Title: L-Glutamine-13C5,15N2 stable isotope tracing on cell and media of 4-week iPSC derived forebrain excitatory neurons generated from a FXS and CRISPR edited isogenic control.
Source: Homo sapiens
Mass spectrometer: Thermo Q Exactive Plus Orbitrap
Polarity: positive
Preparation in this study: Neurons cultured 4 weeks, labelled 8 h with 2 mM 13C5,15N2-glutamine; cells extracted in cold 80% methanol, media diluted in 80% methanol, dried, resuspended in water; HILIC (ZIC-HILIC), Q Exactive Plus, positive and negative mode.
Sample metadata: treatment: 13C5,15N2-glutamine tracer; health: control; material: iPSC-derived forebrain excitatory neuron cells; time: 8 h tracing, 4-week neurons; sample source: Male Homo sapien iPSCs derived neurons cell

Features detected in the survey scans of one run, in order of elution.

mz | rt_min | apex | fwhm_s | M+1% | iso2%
292.139 | 9.98 | 3.2e5 | 13 | - | -
218.133 | 9.98 | 2.0e5 | 11 | - | -
319.161 | 9.98 | 1.8e5 | 16 | - | -
130.098 | 9.98 | 1.3e5 | 19 | - | -
158.093 | 9.98 | 1.1e5 | 16 | - | -
326.663 | 9.98 | 1.0e5 | 6 | - | -
225.123 | 9.98 | 9.8e4 | 13 | - | -
159.077 | 9.98 | 7.4e4 | 204 | - | -
205.086 | 9.98 | 6.4e4 | 14 | - | -
132.056 | 9.98 | 5.0e4 | 23 | - | -
84.543 | 9.98 | 5.0e4 | 9 | - | -
189.123 | 10.01 | 6.3e5 | 11 | 16 | -
639.307 | 10.01 | 4.8e5 | 10 | 45 | -
70.066 | 10.01 | 4.5e5 | 146 | - | -
558.280 | 10.01 | 2.8e5 | 19 | 27 | -
256.118 | 10.01 | 2.5e5 | 10 | - | -
661.289 | 10.01 | 1.9e5 | 11 | - | -
268.111 | 10.01 | 1.8e5 | 23 | - | -
353.155 | 10.01 | 1.7e5 | 16 | - | -
667.311 | 10.01 | 1.7e5 | 13 | - | -
271.114 | 10.01 | 1.5e5 | 13 | - | -
369.103 | 10.01 | 1.5e5 | 13 | - | -
617.324 | 10.01 | 1.1e5 | 11 | - | -
182.102 | 10.01 | 9.7e4 | 9 | - | -
246.134 | 10.01 | 9.6e4 | 19 | - | -
211.093 | 10.01 | 7.2e4 | 7 | - | -
182.118 | 10.01 | 5.5e4 | 9 | - | -
347.121 | 10.03 | 7.7e5 | 11 | 12 | -
130.086 | 10.03 | 6.7e5 | 16 | - | -
139.098 | 10.03 | 3.0e5 | 30 | - | -
211.105 | 10.03 | 2.4e5 | 11 | - | -
530.274 | 10.03 | 2.1e5 | 10 | - | -
267.118 | 10.03 | 2.1e5 | 26 | - | -
212.128 | 10.03 | 2.1e5 | 14 | - | -
337.217 | 10.03 | 1.9e5 | 17 | - | -
386.206 | 10.03 | 1.7e5 | 17 | - | -
413.139 | 10.03 | 1.6e5 | 13 | - | -
509.174 | 10.03 | 1.6e5 | 14 | - | -
128.107 | 10.03 | 1.5e5 | 19 | - | -
335.162 | 10.03 | 1.4e5 | 13 | - | -
683.270 | 10.03 | 1.1e5 | 10 | - | -
274.128 | 10.03 | 1.0e5 | 7 | - | -
77.291 | 10.03 | 9.5e4 | 13 | - | -
229.155 | 10.03 | 6.7e4 | 12 | - | -
83.050 | 10.03 | 6.6e4 | 45 | - | -
172.112 | 10.03 | 6.5e4 | 12 | - | -
139.018 | 10.05 | 6.6e5 | 26 | - | -
265.100 | 10.05 | 1.2e5 | 27 | - | -
123.069 | 10.05 | 9.9e4 | 26 | - | -
353.117 | 10.08 | 1.9e5 | 23 | - | -
542.236 | 10.08 | 1.7e5 | 7 | - | -
252.119 | 10.08 | 1.4e5 | 16 | - | -
111.044 | 10.08 | 1.0e5 | 24 | - | -
164.107 | 10.08 | 6.6e4 | 36 | - | -
171.076 | 10.08 | 5.1e4 | 12 | - | -
74.475 | 10.08 | 3.9e4 | 7 | - | -
353.129 | 10.10 | 6.9e5 | 20 | 14 | -
393.109 | 10.10 | 9.5e4 | 12 | - | -
213.123 | 10.10 | 8.0e4 | 27 | - | -
112.040 | 10.10 | 6.1e4 | 38 | - | -
340.111 | 10.13 | 6.6e4 | 28 | - | -
129.139 | 10.13 | 4.7e4 | 23 | - | -
624.300 | 10.15 | 8.0e4 | 19 | - | -
87.092 | 10.17 | 6.3e5 | 22 | - | -
176.092 | 10.17 | 5.1e4 | 9 | - | -
174.113 | 10.17 | 4.8e4 | 13 | - | -
159.100 | 10.17 | 3.3e4 | 12 | - | -
565.137 | 10.20 | 9.1e4 | 10 | - | -
449.077 | 10.20 | 6.5e4 | 7 | - | -
365.105 | 10.22 | 2.9e5 | 28 | - | -
427.095 | 10.22 | 1.3e5 | 16 | - | -
260.072 | 10.22 | 6.0e4 | 29 | - | -
381.079 | 10.22 | 5.6e4 | 14 | - | -
178.036 | 10.22 | 5.2e4 | 106 | - | -
212.212 | 10.22 | 5.2e4 | 94 | - | -
108.045 | 10.22 | 4.5e4 | 38 | - | -
198.128 | 10.22 | 4.1e4 | 55 | - | -
112.087 | 10.25 | 7.3e5 | 27 | - | -
295.094 | 10.25 | 2.9e5 | 12 | 15 | -
395.177 | 10.25 | 1.3e5 | 13 | - | -
487.205 | 10.25 | 1.1e5 | 9 | - | -
313.104 | 10.25 | 7.5e4 | 10 | - | -
130.123 | 10.25 | 5.0e4 | 10 | - | -
170.093 | 10.25 | 4.4e4 | 14 | - | -
464.129 | 10.27 | 3.5e5 | 12 | 19 | -
486.111 | 10.27 | 1.0e5 | 10 | - | -
309.227 | 10.27 | 5.1e4 | 23 | - | -
193.109 | 10.27 | 4.5e4 | 106 | - | -
350.228 | 10.27 | 4.2e4 | 9 | - | -
436.342 | 10.27 | 3.9e4 | 23 | - | -
290.269 | 10.27 | 3.7e4 | 9 | - | -
103.302 | 10.27 | 3.1e4 | 7 | - | -
133.101 | 10.27 | 2.9e4 | 25 | - | -
163.033 | 10.29 | 6.9e4 | 41 | - | -
201.973 | 10.29 | 6.3e4 | 25 | - | -
365.207 | 10.29 | 4.0e4 | 9 | - | -
122.060 | 10.29 | 3.7e4 | 16 | - | -
209.154 | 10.29 | 3.5e4 | 19 | - | -
221.023 | 10.29 | 3.4e4 | 19 | - | -
87.092 | 10.32 | 7.1e5 | 36 | 6 | -
435.195 | 10.32 | 3.7e5 | 23 | 21 | -
164.930 | 10.32 | 1.5e5 | 26 | - | -
293.171 | 10.32 | 5.7e4 | 29 | - | -
600.283 | 10.32 | 5.4e4 | 23 | - | -
222.921 | 10.32 | 5.3e4 | 13 | - | -
451.168 | 10.32 | 5.1e4 | 13 | - | -
221.074 | 10.32 | 5.0e4 | 30 | - | -
145.934 | 10.32 | 4.5e4 | 23 | - | -
154.990 | 10.32 | 3.7e4 | 19 | - | -
280.984 | 10.32 | 3.3e4 | 12 | - | -
367.145 | 10.32 | 2.9e4 | 10 | - | -
197.009 | 10.34 | 5.6e4 | 33 | - | -
104.037 | 10.34 | 4.3e4 | 15 | - | -
219.989 | 10.34 | 4.2e4 | 12 | - | -
200.128 | 10.34 | 3.9e4 | 29 | - | -
232.118 | 10.37 | 6.6e4 | 125 | - | -
157.989 | 10.37 | 4.8e4 | 33 | - | -
200.041 | 10.37 | 3.9e4 | 26 | - | -
232.170 | 10.37 | 3.7e4 | 30 | - | -
180.904 | 10.37 | 3.5e4 | 10 | - | -
144.928 | 10.39 | 2.5e5 | 26 | - | -
120.973 | 10.39 | 1.5e5 | 25 | - | -
220.925 | 10.39 | 8.0e4 | 30 | - | -
168.946 | 10.39 | 7.3e4 | 17 | - | -
181.031 | 10.39 | 6.9e4 | 32 | - | -
286.237 | 10.39 | 4.8e4 | 9 | - | -
105.070 | 10.39 | 4.2e4 | 39 | - | -
215.139 | 10.39 | 4.2e4 | 20 | - | -
133.076 | 10.39 | 3.7e4 | 13 | - | -
150.078 | 10.39 | 3.1e4 | 12 | - | -
139.018 | 10.42 | 7.1e5 | 22 | - | -
186.944 | 10.42 | 1.7e5 | 26 | - | -
202.922 | 10.42 | 8.8e4 | 25 | - | -
223.955 | 10.42 | 7.7e4 | 19 | - | -
589.148 | 10.42 | 7.5e4 | 12 | - | -
226.937 | 10.42 | 7.4e4 | 17 | - | -
175.123 | 10.42 | 4.9e4 | 55 | - | -
241.180 | 10.42 | 4.7e4 | 72 | - | -
186.912 | 10.42 | 4.6e4 | 13 | - | -
292.908 | 10.42 | 3.6e4 | 9 | - | -
75.064 | 10.42 | 2.7e4 | 15 | - | -
122.007 | 10.44 | 1.8e5 | 29 | - | -
203.007 | 10.44 | 1.1e5 | 33 | - | -
234.918 | 10.44 | 7.0e4 | 19 | - | -
202.918 | 10.44 | 5.8e4 | 10 | - | -
136.950 | 10.44 | 5.8e4 | 25 | - | -
127.123 | 10.44 | 5.4e4 | 140 | - | -
291.640 | 10.44 | 4.3e4 | 25 | - | -
113.060 | 10.44 | 4.3e4 | 29 | - | -
181.109 | 10.44 | 4.2e4 | 51 | - | -
136.112 | 10.44 | 3.9e4 | 42 | - | -
297.242 | 10.44 | 3.4e4 | 16 | - | -
142.948 | 10.46 | 1.6e5 | 30 | - | -
195.974 | 10.46 | 3.8e4 | 20 | - | -
175.144 | 10.46 | 3.5e4 | 10 | - | -
195.088 | 10.46 | 3.2e4 | 12 | - | -
278.248 | 10.49 | 8.0e4 | 184 | - | -
183.975 | 10.49 | 4.2e4 | 25 | - | -
182.118 | 10.49 | 3.9e4 | 33 | - | -
170.081 | 10.49 | 3.8e4 | 25 | - | -
183.113 | 10.49 | 3.6e4 | 19 | - | -
188.107 | 10.49 | 3.3e4 | 7 | - | -
228.196 | 10.51 | 7.6e4 | 35 | - | -
365.207 | 10.51 | 3.1e4 | 6 | - | -
126.078 | 10.51 | 3.0e4 | 9 | - | -
400.244 | 10.54 | 6.2e4 | 139 | - | -
499.225 | 10.54 | 5.1e4 | 19 | - | -
255.009 | 10.54 | 5.1e4 | 9 | - | -
223.169 | 10.54 | 4.4e4 | 22 | - | -
192.138 | 10.54 | 3.4e4 | 7 | - | -
177.113 | 10.54 | 3.4e4 | 15 | - | -
199.015 | 10.54 | 2.7e4 | 12 | - | -
196.941 | 10.56 | 7.8e4 | 9 | - | -
174.998 | 10.56 | 7.6e4 | 15 | - | -
135.117 | 10.56 | 3.7e4 | 30 | - | -
193.009 | 10.56 | 3.3e4 | 7 | - | -
156.949 | 10.58 | 2.1e5 | 12 | - | -
134.967 | 10.58 | 2.0e5 | 10 | - | -
215.973 | 10.58 | 1.2e5 | 12 | - | -
214.939 | 10.58 | 6.9e4 | 10 | - | -
211.019 | 10.58 | 6.9e4 | 12 | - | -
287.958 | 10.58 | 6.4e4 | 7 | - | -
75.058 | 10.58 | 5.1e4 | 15 | - | -
268.926 | 10.58 | 5.0e4 | 7 | - | -
144.077 | 10.58 | 4.4e4 | 43 | - | -
192.102 | 10.58 | 4.1e4 | 30 | - | -
170.093 | 10.58 | 3.6e4 | 10 | - | -
185.165 | 10.58 | 3.3e4 | 23 | - | -
122.060 | 10.58 | 3.1e4 | 12 | - | -
107.071 | 10.58 | 3.0e4 | 9 | - | -
217.007 | 10.61 | 2.5e5 | 13 | - | -
195.025 | 10.61 | 1.4e5 | 10 | - | -
172.922 | 10.61 | 6.8e4 | 10 | - | -
232.985 | 10.61 | 6.5e4 | 10 | - | -
84.064 | 10.61 | 5.2e4 | 73 | - | -
219.005 | 10.61 | 4.2e4 | 6 | - | -
237.164 | 10.61 | 4.2e4 | 38 | - | -
160.116 | 10.61 | 4.1e4 | 42 | - | -
203.150 | 10.63 | 4.5e5 | 16 | 8 | -
175.993 | 10.63 | 5.0e4 | 9 | - | -
